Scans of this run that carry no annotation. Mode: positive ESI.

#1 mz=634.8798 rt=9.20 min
(158.9689,271) | (199.1097,140) | (226.9529,999) | (237.1157,115) | (277.1820,134) | (279.1310,129) | (279.1836,158) | (294.9392,105) | (299.1649,118) | (300.8851,132) | (301.1682,113) | (362.9298,97) | (382.8388,164) | (405.2362,137) | (412.8718,145) | (432.9120,105) | (461.3267,153) | (523.6032,97) | (543.2802,105) | (575.3245,115) | (582.2718,99) | (633.1435,126)

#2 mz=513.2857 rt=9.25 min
(106.9514,209) | (177.1131,186) | (188.1088,494) | (200.9562,251) | (223.0914,209) | (232.1316,255) | (242.9247,429) | (242.9462,255) | (243.9523,179) | (244.8764,190) | (253.1007,228) | (325.1118,179) | (372.8851,182) | (383.8130,236) | (401.8540,194) | (465.2591,365) | (510.3254,315) | (510.5676,798) | (510.8173,224) | (511.5672,999) | (511.6632,175) | (513.2889,190)

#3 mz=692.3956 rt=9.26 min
(168.1114,349) | (171.1128,325) | (226.9526,999) | (232.1346,373) | (270.9682,271) | (284.9190,295) | (285.1105,313) | (352.8946,307) | (357.2160,277) | (360.3208,355) | (362.9373,337) | (368.1731,289) | (404.9225,325) | (420.8790,355) | (422.8970,325) | (489.8909,271) | (491.1648,433) | (530.8323,548) | (535.8743,319) | (558.8652,295) | (589.3043,283) | (603.8577,361)

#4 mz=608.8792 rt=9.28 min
(129.9829,146) | (135.0157,121) | (177.0919,213) | (200.9545,999) | (226.9575,137) | (249.1647,134) | (267.1260,156) | (268.9414,200) | (270.9846,118) | (310.2956,150) | (329.2118,115) | (335.1969,165) | (336.9258,296) | (398.8872,102) | (402.8520,95) | (430.9060,156) | (535.2940,127) | (542.5012,130) | (577.3646,232) | (605.4335,162) | (606.4035,115) | (606.6878,99)

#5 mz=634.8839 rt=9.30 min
(111.1116,213) | (150.1311,304) | (158.9680,777) | (159.9680,236) | (226.9538,999) | (228.9527,272) | (277.0694,223) | (296.2599,259) | (360.9987,168) | (362.9333,327) | (364.9344,177) | (389.3537,191) | (429.2139,145) | (430.8978,145) | (435.2755,200) | (436.8797,173) | (438.5077,154) | (465.2205,245) | (577.3359,200) | (604.8384,272) | (632.4808,173) | (633.1567,277)

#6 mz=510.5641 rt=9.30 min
(142.9392,166) | (145.0994,195) | (158.9707,263) | (169.9874,209) | (184.0745,151) | (200.9505,188) | (221.9751,195) | (226.9545,151) | (254.2799,332) | (258.2879,368) | (259.2804,195) | (282.3253,234) | (283.3323,263) | (349.2863,162) | (373.1234,206) | (398.0808,166) | (412.8394,162) | (418.3775,148) | (492.5462,198) | (492.9041,159) | (493.5432,166) | (510.5650,999)

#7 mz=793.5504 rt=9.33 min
(164.0183,409) | (184.0763,570) | (226.9546,570) | (232.8994,429) | (242.0444,355) | (247.9473,309) | (270.9748,382) | (322.2223,369) | (340.3028,315) | (433.3718,389) | (456.9344,302) | (497.8252,402) | (545.8624,449) | (570.8651,530) | (596.3255,315) | (604.8411,295) | (605.5580,456) | (606.7368,396) | (666.4885,999) | (667.4771,288) | (725.5693,691) | (726.5682,758)

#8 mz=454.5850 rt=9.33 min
(171.0035,230) | (184.1393,473) | (226.9455,329) | (232.1589,532) | (232.9206,204) | (240.9248,335) | (242.9214,39) | (272.8683,322) | (283.1280,237) | (303.1366,204) | (321.1765,243) | (322.8657,256) | (340.8868,125) | (371.4147,92) | (373.8195,302) | (385.1710,375) | (388.2706,171) | (391.3000,421) | (413.2729,999) | (436.4680,296) | (452.5226,953)

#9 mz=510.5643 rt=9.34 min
(135.0064,125) | (142.9413,588) | (142.9879,180) | (165.0675,108) | (179.0732,178) | (200.9505,308) | (212.1067,161) | (258.2841,169) | (270.2741,133) | (282.3271,117) | (286.3148,117) | (306.9009,166) | (377.2327,169) | (422.8182,222) | (440.3600,142) | (441.3462,144) | (464.5296,158) | (470.8607,130) | (490.4329,122) | (492.5405,125) | (500.5776,125) | (510.5638,999)

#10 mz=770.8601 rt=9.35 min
(168.9666,228) | (184.0768,426) | (185.0912,254) | (195.1253,349) | (226.9550,999) | (252.0822,224) | (282.9773,220) | (294.9460,633) | (295.9516,241) | (301.2097,245) | (362.9295,771) | (411.3446,215) | (413.2784,426) | (415.8981,263) | (430.9209,581) | (548.8050,233) | (623.7672,349) | (627.5243,233) | (636.8679,228) | (712.5342,233) | (767.5414,215) | (768.6003,220)

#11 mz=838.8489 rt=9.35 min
(135.0045,424) | (182.1221,308) | (226.9531,999) | (227.9600,337) | (336.9299,337) | (362.9327,540) | (369.3464,279) | (428.8223,320) | (430.9166,552) | (431.9315,285) | (435.8861,354) | (498.9054,465) | (568.8317,401) | (618.8066,378) | (628.5330,308) | (660.7841,354) | (681.7488,285) | (685.7767,296) | (725.5706,308) | (769.5718,320) | (772.0637,470) | (836.5176,366)

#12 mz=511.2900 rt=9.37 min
(107.9664,314) | (142.9390,999) | (143.1188,274) | (174.9532,263) | (183.1145,371) | (195.1030,371) | (254.2894,451) | (255.2933,308) | (258.2783,211) | (282.3071,314) | (282.3152,217) | (282.3260,337) | (286.3266,251) | (343.0840,246) | (351.2194,286) | (424.8258,251) | (480.8588,274) | (492.5422,445) | (507.2028,206) | (507.7139,188) | (508.5830,268) | (509.5855,217)

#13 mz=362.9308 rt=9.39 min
(90.9746,328) | (158.9648,999) | (159.9605,270) | (230.0622,212) | (259.1298,299) | (283.8752,121) | (285.2651,29) | (361.2559,236)

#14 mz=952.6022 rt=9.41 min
(202.9898,220) | (226.9523,289) | (335.2844,215) | (469.9284,307) | (498.9004,215) | (542.9416,211) | (549.8405,234) | (554.2875,247) | (592.5166,252) | (683.4543,211) | (707.7982,298) | (725.5447,229) | (783.5696,211) | (793.7079,293) | (796.7834,243) | (813.6234,211) | (822.6403,225) | (844.7054,261) | (868.7159,202) | (884.6123,999) | (885.6168,293) | (886.6221,344)

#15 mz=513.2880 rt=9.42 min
(142.9386,240) | (158.9693,173) | (166.0919,125) | (174.9400,125) | (226.9545,98) | (230.9384,110) | (243.9379,214) | (310.9621,106) | (312.8706,122) | (338.8468,106) | (363.1952,120) | (381.2945,125) | (439.8507,122) | (459.8915,173) | (503.5252,103) | (510.3541,159) | (510.5647,999) | (510.7318,139) | (511.4189,106) | (511.5012,115) | (511.5710,641) | (513.2863,307)

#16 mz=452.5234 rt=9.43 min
(173.1337,54) | (195.1002,57) | (212.1154,61) | (242.2952,68) | (246.9549,59) | (247.1676,79) | (249.1145,83) | (283.7747,57) | (293.1406,68) | (305.8524,55) | (323.2306,50) | (356.2538,57) | (371.1654,59) | (378.2925,50) | (381.3100,78) | (382.4184,50) | (392.2139,55) | (395.2032,55) | (399.2491,49) | (413.2763,73) | (433.3759,66) | (452.5237,999)

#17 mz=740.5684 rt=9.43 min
(90.9772,288) | (120.9690,237) | (135.0110,212) | (207.1278,288) | (226.9608,271) | (247.2458,220) | (293.2906,216) | (307.2915,233) | (328.9014,250) | (336.9357,220) | (381.3045,487) | (398.8944,245) | (404.9278,203) | (429.2469,203) | (440.8655,207) | (599.5119,279) | (601.5242,233) | (603.5549,229) | (605.5952,216) | (669.4633,271) | (697.4848,207) | (740.5678,999)

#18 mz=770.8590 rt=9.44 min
(120.9734,214) | (150.1237,139) | (158.9687,214) | (184.0741,351) | (185.0858,147) | (226.9535,999) | (228.9557,153) | (266.1836,145) | (294.9431,284) | (362.9298,370) | (364.9306,142) | (430.9255,156) | (442.3042,136) | (522.6246,142) | (629.5452,156) | (637.1341,139) | (638.7728,231) | (665.5555,147) | (670.8852,159) | (709.4846,164) | (767.5402,264) | (768.5148,225)

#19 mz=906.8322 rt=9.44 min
(158.9628,409) | (181.0815,385) | (226.9499,858) | (260.0276,393) | (283.0270,448) | (362.9344,409) | (388.8983,464) | (430.9131,967) | (453.1899,440) | (498.9065,999) | (531.2818,378) | (566.9051,511) | (567.8970,433) | (601.8983,456) | (670.8027,440) | (672.7939,629) | (707.7422,456) | (729.4687,425) | (747.7716,543) | (771.7541,378) | (772.2186,488) | (800.2983,535)

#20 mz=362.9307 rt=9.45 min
(90.9797,323) | (158.9638,316) | (159.1510,118) | (226.9538,999) | (226.9755,118) | (231.0685,323) | (232.0645,335) | (241.0669,285) | (323.1197,267) | (344.2350,223)

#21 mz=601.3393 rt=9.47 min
(123.0905,283) | (135.0018,189) | (158.9695,248) | (226.9531,999) | (261.9212,198) | (321.2478,211) | (327.9420,180) | (398.8957,194) | (399.2411,239) | (433.3469,243) | (442.9029,207) | (488.8431,194) | (503.7842,198) | (515.7952,324) | (516.8443,248) | (528.2906,185) | (534.8613,351) | (543.1271,207) | (557.3207,310) | (566.3851,234) | (598.9138,234) | (599.4662,230)

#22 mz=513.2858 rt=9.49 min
(158.9602,156) | (166.0899,189) | (174.9389,182) | (179.0679,146) | (242.9245,176) | (243.9405,215) | (284.3214,215) | (311.1235,195) | (311.9384,143) | (345.8542,169) | (378.9044,143) | (378.9315,150) | (417.9339,150) | (444.3191,143) | (469.2728,169) | (475.2412,225) | (477.7609,169) | (493.5582,189) | (510.5646,865) | (510.8578,189) | (511.5703,999) | (513.2928,433)

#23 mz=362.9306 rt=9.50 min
(90.9791,255) | (91.0531,274) | (158.9672,999) | (159.9680,248) | (161.0472,78) | (179.0705,242) | (226.9543,647) | (230.0682,392) | (296.0509,320) | (300.8811,202) | (345.1995,281) | (358.0177,176)

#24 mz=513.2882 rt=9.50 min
(123.0419,144) | (137.0514,172) | (140.9604,185) | (142.9427,150) | (175.9576,229) | (182.8938,172) | (195.1002,222) | (235.0608,194) | (242.9111,144) | (243.9453,279) | (309.8996,213) | (369.2431,150) | (377.0356,172) | (384.2029,166) | (390.8553,166) | (447.3326,172) | (492.5507,166) | (498.4115,144) | (510.5694,670) | (511.4697,172) | (511.5662,999) | (513.2897,210)

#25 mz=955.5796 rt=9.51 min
(226.9643,999) | (342.1004,270) | (404.9158,372) | (437.2043,343) | (488.8783,270) | (532.9575,328) | (595.8251,343) | (617.0750,365) | (628.6627,408) | (636.8226,314) | (638.8633,430) | (670.6996,314) | (684.8077,299) | (739.7172,343) | (791.6067,314) | (813.7199,357) | (856.2144,350) | (857.7349,270) | (891.6896,365) | (906.5967,430) | (953.5790,671) | (955.5760,751)

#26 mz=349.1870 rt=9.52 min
(184.0696,414) | (329.1107,289) | (331.2661,414) | (349.1864,999)

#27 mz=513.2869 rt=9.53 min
(125.0613,232) | (142.9379,249) | (226.9539,429) | (239.9712,386) | (240.9310,223) | (242.9183,472) | (243.9430,459) | (294.9528,193) | (313.1206,266) | (331.8858,197) | (337.8950,201) | (342.1556,279) | (348.9182,189) | (371.1731,236) | (448.7312,232) | (453.8765,206) | (469.2470,287) | (510.5686,845) | (511.2582,227) | (511.3707,193) | (511.5634,999) | (513.2834,883)

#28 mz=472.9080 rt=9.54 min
(90.9753,379) | (117.0546,333) | (134.0185,240) | (135.0043,999) | (158.9669,860) | (199.1659,426) | (200.9548,796) | (201.9533,472) | (239.0995,620) | (285.1038,361) | (290.9028,351) | (312.7404,176) | (322.8979,444) | (340.1633,324) | (415.3544,324) | (470.2347,398) | (470.3858,361) | (471.3597,462)

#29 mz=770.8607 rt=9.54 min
(158.9645,246) | (164.0076,190) | (184.0744,408) | (200.9590,229) | (221.1072,165) | (226.9542,999) | (294.9463,165) | (349.2045,176) | (362.9317,535) | (397.3188,264) | (413.2729,158) | (413.3289,158) | (430.9142,215) | (483.7960,215) | (616.8117,172) | (627.5332,186) | (629.5616,193) | (670.8904,302) | (701.3955,172) | (736.9102,172) | (768.4985,172) | (768.5660,172)

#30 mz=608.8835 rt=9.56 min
(135.0041,263) | (158.9659,286) | (163.0740,249) | (200.9534,863) | (201.9646,211) | (223.1330,235) | (226.9549,999) | (249.1593,267) | (265.9601,638) | (268.9394,277) | (270.9859,286) | (336.9330,854) | (337.9337,225) | (362.9184,220) | (404.9217,511) | (414.2681,216) | (430.9245,216) | (494.8014,225) | (533.2607,211) | (538.2957,230) | (605.8400,249) | (607.3203,319)

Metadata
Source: Homo sapiens
MS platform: maXis
Preparation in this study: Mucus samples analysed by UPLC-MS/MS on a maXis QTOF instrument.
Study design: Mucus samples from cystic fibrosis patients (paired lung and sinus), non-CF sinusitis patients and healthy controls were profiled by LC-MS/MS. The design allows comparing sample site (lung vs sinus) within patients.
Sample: material: sinus mucus
Project: CF sinusitis samples
